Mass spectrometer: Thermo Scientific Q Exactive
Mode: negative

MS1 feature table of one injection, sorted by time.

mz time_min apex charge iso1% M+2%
307.050 10.52 1.5e5 - - -
179.038 10.54 5.1e5 - - -
227.067 10.54 2.8e5 - - -
202.048 10.54 2.4e5 - - -
125.900 10.55 1.3e5 - - -
122.022 10.55 1.5e5 - - -
123.963 10.56 6.2e5 - - -
112.041 10.56 2.9e5 - - -
149.047 10.56 1.6e5 - - -
159.077 10.57 1.5e5 - - -
200.020 10.57 3.6e5 - - -
179.988 10.57 1.3e5 - - -
125.900 10.58 1.2e5 - - -
72.009 10.58 2.6e5 - - -
179.038 10.59 5.9e5 - - -
262.069 10.59 2.5e5 1 14 -
124.052 10.60 7.9e5 - - -
111.020 10.61 1.3e5 - - -
418.000 10.61 1.3e5 - - -
83.025 10.61 3.1e5 - - -
180.144 10.62 1.4e5 - - -
179.038 10.63 6.0e5 - - -
350.109 10.63 5.1e5 - - -
87.009 10.63 4.4e5 - - -
241.012 10.63 3.1e5 - - -
307.093 10.63 2.5e5 1 18 -
116.031 10.65 1.4e5 - - -
72.009 10.66 2.9e5 - - -
106.981 10.66 2.5e5 - - -
171.066 10.66 2.2e5 - - -
179.990 10.66 1.3e5 - - -
189.088 10.67 2.5e5 - - -
93.035 10.67 1.6e5 - - -
324.050 10.67 1.5e5 - - -
127.076 10.67 1.3e5 - - -
390.097 10.68 2.7e5 - - -
320.055 10.68 5.2e5 - - -
309.040 10.69 7.4e5 - - -
87.009 10.69 4.7e5 - - -
207.989 10.69 3.5e5 - - -
165.040 10.69 8.8e5 - - -
173.082 10.69 2.5e5 - - -
313.034 10.70 1.3e5 - - -
132.056 10.70 1.3e5 - - -
116.035 10.70 1.2e5 - - -
125.958 10.70 1.4e5 - - -
148.063 10.70 1.3e5 - - -
327.063 10.71 1.6e5 - - -
376.032 10.71 1.6e5 - - -
125.957 10.71 1.5e5 - - -
646.048 10.71 1.3e5 - - -
624.066 10.72 8.2e5 1 16 26
164.000 10.72 4.8e5 - - -
111.947 10.72 4.1e5 - - -
521.033 10.72 3.6e5 1 9 -
396.018 10.72 3.1e5 - - -
163.040 10.72 2.1e5 - - -
119.050 10.72 1.5e5 - - -
81.953 10.72 3.4e5 - - -
116.113 10.72 3.0e5 - - -
266.019 10.72 2.8e5 - - -
874.094 10.73 1.9e5 - - -
487.117 10.73 1.6e5 - - -
80.965 10.73 1.2e5 - - -
106.981 10.73 5.4e5 - - -
87.009 10.73 4.3e5 - - -
749.081 10.73 3.4e5 - - -
250.020 10.73 2.1e5 - - -
286.978 10.73 1.9e5 - - -
73.029 10.74 9.1e5 - - -
363.106 10.74 2.1e5 - - -
126.048 10.74 1.6e5 - - -
349.038 10.74 1.5e5 - - -
263.068 10.76 1.2e5 - - -
105.960 10.76 1.3e5 - - -
187.003 10.77 2.2e5 - - -
116.111 10.77 4.5e5 - - -
116.031 10.78 5.0e5 - - -
101.024 10.78 4.2e5 - - -
118.005 10.78 3.5e5 - - -
183.004 10.78 2.4e5 - - -
179.988 10.78 1.2e5 - - -
225.027 10.79 1.5e5 - - -
152.986 10.79 7.7e5 - - -
93.035 10.79 1.3e5 - - -
111.947 10.80 2.8e5 - - -
254.981 10.80 1.4e5 - - -
182.972 10.81 1.2e5 - - -
123.963 10.81 7.9e5 - - -
116.032 10.82 7.2e5 - - -
418.000 10.82 1.3e5 - - -
124.991 10.83 2.0e5 - - -
210.999 10.84 2.7e5 - - -
208.985 10.84 6.9e5 - - -
336.060 10.84 2.6e5 - - -
181.966 10.84 1.8e5 - - -
91.030 10.84 1.2e5 - - -
122.976 10.85 5.0e5 - - -
253.086 10.85 2.4e5 - - -
207.051 10.85 1.8e5 - - -
202.048 10.87 2.3e5 - - -
116.113 10.89 7.1e5 - - -
135.051 10.90 2.7e5 - - -
357.109 10.90 2.8e5 - - -
116.033 10.91 5.6e5 - - -
121.972 10.91 2.1e5 - - -
117.019 10.92 4.2e5 - - -
116.031 10.93 8.5e5 - - -
269.002 10.93 2.8e5 - - -
166.996 10.93 3.8e5 - - -
225.015 10.95 2.6e5 - - -
254.015 10.95 1.8e5 - - -
166.014 10.95 1.5e5 - - -
125.900 10.96 1.2e5 - - -
114.937 10.96 1.2e5 - - -
145.062 10.97 1.3e5 - - -
116.033 10.97 3.9e5 - - -
145.069 10.97 1.3e5 - - -
222.015 10.98 1.5e5 - - -
125.900 10.98 1.3e5 - - -
123.989 10.98 3.7e5 - - -
212.059 10.99 2.3e5 - - -
135.971 10.99 4.2e5 - - -
200.054 10.99 1.7e5 - - -
122.022 11.00 1.3e5 - - -
204.953 11.00 1.3e5 - - -
292.033 11.00 1.2e5 - - -
198.075 11.00 8.1e5 1 11 -
144.975 11.00 1.5e5 - - -
241.012 11.00 1.2e5 - - -
126.905 11.01 3.0e5 - - -
144.958 11.02 1.7e5 - - -
118.078 11.04 1.7e5 - - -
96.970 11.04 6.1e5 - - -
102.028 11.04 2.0e5 - - -
124.984 11.04 1.7e5 - - -
125.900 11.04 1.4e5 - - -
147.018 11.05 2.3e5 - - -
100.986 11.05 2.1e5 - - -
229.992 11.05 4.8e5 - - -
117.069 11.05 4.3e5 - - -
156.064 11.05 3.2e5 - - -
95.980 11.05 2.2e5 - - -
114.936 11.05 1.2e5 - - -
166.996 11.06 5.1e5 1 11 -
116.033 11.06 5.0e5 - - -
181.009 11.07 1.6e5 - - -
251.974 11.07 1.4e5 - - -
135.051 11.07 2.8e5 - - -
265.075 11.07 2.0e5 - - -
235.953 11.08 1.6e5 - - -
114.937 11.09 1.2e5 - - -
101.061 11.10 7.1e5 - - -
115.077 11.10 6.3e5 - - -
144.959 11.10 1.6e5 - - -
125.900 11.10 1.4e5 - - -
116.111 11.10 6.7e5 - - -
117.056 11.10 1.6e5 - - -
132.057 11.10 1.4e5 - - -
145.070 11.11 1.4e5 - - -
159.066 11.11 1.5e5 - - -
96.977 11.12 1.5e5 - - -
176.984 11.12 1.2e5 - - -
327.046 11.12 1.2e5 - - -
166.996 11.13 2.8e5 - - -
121.031 11.13 1.9e5 - - -
267.025 11.13 2.9e5 - - -
260.133 11.13 1.2e5 - - -
348.087 11.14 8.5e5 1 16 -
116.032 11.14 6.2e5 - - -
330.021 11.14 2.4e5 - - -
76.970 11.15 2.4e5 - - -
259.130 11.16 9.0e5 - - -
183.013 11.18 2.7e5 - - -
172.958 11.18 1.9e5 - - -
134.895 11.19 3.0e5 - - -
125.900 11.19 1.2e5 - - -
116.112 11.20 5.1e5 - - -
125.900 11.21 1.2e5 - - -
179.038 11.24 7.4e5 - - -
290.088 11.24 2.3e5 1 16 -
85.029 11.25 3.2e5 - - -
116.112 11.26 4.0e5 1 6 -
116.113 11.33 2.6e5 - - -
179.135 11.33 1.3e5 - - -
125.900 11.33 1.3e5 - - -
178.978 11.34 1.5e5 - - -
295.067 11.34 3.6e5 - - -
304.061 11.34 2.7e5 - - -
377.070 11.36 1.3e5 - - -
120.067 11.36 1.7e5 - - -
107.036 11.36 1.3e5 - - -
86.025 11.37 2.2e5 - - -
173.002 11.37 1.8e5 - - -
296.135 11.38 6.3e5 - - -
330.131 11.38 2.0e5 - - -
102.056 11.38 3.1e5 - - -
276.066 11.38 1.2e5 - - -
95.014 11.39 2.3e5 - - -
96.970 11.39 7.5e5 - - -
178.980 11.39 2.3e5 - - -
114.028 11.43 3.0e5 - - -
116.031 11.43 1.6e5 - - -
148.063 11.43 1.3e5 - - -
107.036 11.44 1.6e5 - - -
91.030 11.44 1.5e5 - - -
95.014 11.47 4.0e5 - - -
114.028 11.47 3.5e5 - - -
179.135 11.47 3.5e5 - - -
116.113 11.47 1.2e5 - - -
119.976 11.48 5.3e5 - - -
162.839 11.48 1.9e5 - - -
160.842 11.48 1.9e5 - - -
99.045 11.48 1.8e5 - - -
92.928 11.48 1.4e5 - - -
178.978 11.48 4.2e5 - - -
88.997 11.49 1.2e5 - - -
96.970 11.49 4.8e5 - - -
135.051 11.50 2.7e5 - - -
209.949 11.50 2.6e5 - - -
96.970 11.51 4.6e5 - - -
238.960 11.51 2.4e5 1 12 -
72.993 11.52 5.6e5 - - -
178.980 11.52 5.2e5 1 6 -
239.199 11.52 2.2e5 - - -
83.014 11.52 1.6e5 - - -
88.998 11.52 1.3e5 - - -
128.072 11.52 1.6e5 - - -
125.024 11.53 3.4e5 - - -
72.993 11.53 6.1e5 - - -
83.014 11.53 1.8e5 - - -
129.056 11.54 3.1e5 1 11 -
216.098 11.54 1.6e5 - - -
111.009 11.54 1.3e5 - - -
253.086 11.56 1.9e5 - - -
245.028 11.56 1.6e5 - - -
201.038 11.56 4.8e5 - - -
102.028 11.56 2.3e5 - - -
179.132 11.58 6.2e5 - - -
87.045 11.58 5.4e5 - - -
215.133 11.58 1.3e5 - - -
239.195 11.58 3.5e5 - - -
89.051 11.58 1.6e5 - - -
119.076 11.58 1.3e5 - - -
242.172 11.58 1.3e5 - - -
72.017 11.59 2.8e5 - - -
72.993 11.60 6.7e5 - - -
217.036 11.60 2.0e5 - - -
178.978 11.61 6.4e5 1 7 -
83.014 11.61 2.0e5 - - -
214.931 11.61 1.3e5 - - -
96.970 11.61 3.9e5 - - -
72.009 11.61 3.6e5 - - -
263.009 11.61 3.0e5 - - -
233.154 11.61 1.4e5 - - -
175.047 11.62 2.3e5 - - -
135.971 11.63 3.3e5 - - -
111.009 11.63 1.2e5 - - -
95.014 11.64 6.9e5 - - -
153.017 11.64 4.3e5 - - -
120.038 11.64 7.9e5 - - -
83.014 11.64 2.3e5 - - -
112.017 11.64 1.5e5 - - -
114.028 11.65 6.2e5 - - -
128.035 11.65 4.3e5 - - -
242.175 11.65 1.3e5 - - -
302.045 11.66 6.0e5 - - -
97.029 11.66 1.8e5 - - -
115.004 11.66 1.8e5 - - -
321.080 11.66 9.1e5 - - -
72.993 11.66 7.6e5 - - -
101.061 11.66 7.1e5 - - -
225.061 11.66 6.9e5 - - -
261.059 11.66 6.5e5 - - -
125.024 11.66 4.7e5 - - -
441.122 11.66 2.7e5 - - -
223.046 11.66 2.4e5 - - -
244.055 11.67 4.0e5 - - -
129.056 11.67 3.2e5 - - -
72.017 11.67 2.9e5 - - -
241.933 11.67 1.2e5 - - -
119.077 11.68 1.4e5 - - -
299.098 11.68 1.6e5 - - -
72.993 11.69 7.3e5 - - -
90.028 11.69 5.8e5 - - -
135.051 11.69 2.7e5 - - -
88.998 11.69 1.5e5 - - -
116.929 11.70 4.2e5 - - -
129.056 11.70 2.6e5 - - -
121.039 11.70 1.7e5 - - -
111.009 11.70 1.2e5 - - -
239.197 11.70 3.9e5 1 10 -
145.050 11.70 3.0e5 - - -
83.014 11.70 2.0e5 - - -
322.083 11.70 1.2e5 - - -
219.034 11.70 1.2e5 - - -
419.140 11.71 8.1e5 1 17 -
245.114 11.71 1.4e5 - - -
375.114 11.71 1.4e5 - - -
91.029 11.71 1.3e5 - - -
117.019 11.71 3.6e5 - - -
72.993 11.72 7.5e5 - - -
115.004 11.72 1.8e5 - - -
129.056 11.73 3.4e5 - - -
222.062 11.73 1.5e5 - - -
178.978 11.73 7.0e5 - - -
87.045 11.73 5.9e5 - - -
238.958 11.73 4.1e5 - - -
88.997 11.73 1.8e5 - - -
226.057 11.73 1.6e5 - - -
243.048 11.73 1.5e5 - - -
214.932 11.73 1.5e5 - - -
118.993 11.73 1.5e5 - - -
162.049 11.74 6.1e5 - - -
83.025 11.74 4.7e5 - - -
239.199 11.74 3.1e5 - - -
96.962 11.74 1.6e5 - - -
92.025 11.74 1.3e5 - - -
101.061 11.74 6.8e5 - - -
116.929 11.74 4.6e5 - - -
381.101 11.74 4.6e5 - - -
361.124 11.74 4.4e5 - - -
321.068 11.74 3.2e5 - - -
547.168 11.74 1.7e5 - - -
131.046 11.75 4.5e5 - - -
311.109 11.75 2.0e5 - - -
105.019 11.75 1.2e5 - - -
102.028 11.76 3.1e5 - - -
366.109 11.76 2.8e5 - - -
86.025 11.76 2.3e5 - - -
133.014 11.76 1.5e5 - - -
368.108 11.76 1.5e5 - - -
88.998 11.77 1.4e5 - - -
87.045 11.77 5.4e5 1 8 -
125.024 11.77 4.4e5 - - -
119.077 11.77 1.4e5 - - -
242.174 11.77 1.3e5 - - -
83.014 11.78 2.2e5 - - -
115.004 11.78 1.7e5 - - -
148.062 11.78 1.3e5 - - -
179.131 11.79 5.5e5 - - -
102.056 11.79 3.1e5 - - -
324.050 11.79 1.2e5 - - -
111.009 11.79 1.2e5 - - -
238.958 11.80 3.5e5 - - -
132.038 11.80 1.5e5 - - -
72.009 11.80 3.1e5 - - -
191.020 11.80 2.8e5 - - -
171.027 11.80 1.3e5 - - -
83.014 11.81 2.1e5 - - -
335.067 11.81 1.6e5 - - -
96.970 11.81 6.8e5 - - -
101.061 11.81 6.6e5 - - -
102.028 11.81 2.7e5 - - -
92.928 11.81 1.9e5 - - -
239.196 11.82 3.2e5 - - -
116.973 11.82 2.2e5 - - -
160.842 11.82 1.7e5 - - -
395.096 11.82 1.6e5 - - -
162.839 11.82 1.4e5 - - -
94.925 11.82 1.2e5 - - -
128.035 11.83 7.6e5 - - -
179.133 11.83 5.8e5 1 6 -
202.072 11.83 2.5e5 - - -
116.035 11.83 1.2e5 - - -
177.040 11.84 4.0e5 - - -
132.057 11.84 1.3e5 - - -
119.077 11.84 1.4e5 - - -
363.098 11.85 2.1e5 - - -
114.056 11.85 5.8e5 - - -
94.965 11.85 4.5e5 - - -
207.051 11.85 2.7e5 - - -
178.980 11.86 5.3e5 - - -
237.061 11.86 2.5e5 - - -
118.994 11.86 1.2e5 - - -
102.056 11.86 5.7e5 - - -
238.960 11.86 2.7e5 - - -
179.131 11.87 4.3e5 - - -
99.009 11.87 4.0e5 - - -
239.193 11.87 2.3e5 - - -
72.993 11.87 5.2e5 - - -
238.955 11.88 2.4e5 - - -
94.965 11.90 4.3e5 - - -
431.134 11.90 3.8e5 1 18 -
273.052 11.90 2.2e5 - - -
207.081 11.90 1.5e5 - - -
238.962 11.90 1.4e5 - - -
101.061 11.91 6.8e5 - - -
72.009 11.91 3.2e5 - - -
95.014 11.93 3.3e5 - - -
408.144 11.93 1.5e5 - - -
115.076 11.95 5.7e5 - - -
178.980 11.95 2.8e5 - - -
179.131 11.96 2.2e5 - - -
336.050 11.96 1.3e5 - - -
239.193 11.96 1.2e5 - - -
179.038 11.97 7.1e5 - - -
228.081 11.97 5.2e5 - - -
98.007 11.98 2.9e5 - - -
178.978 11.99 2.0e5 - - -
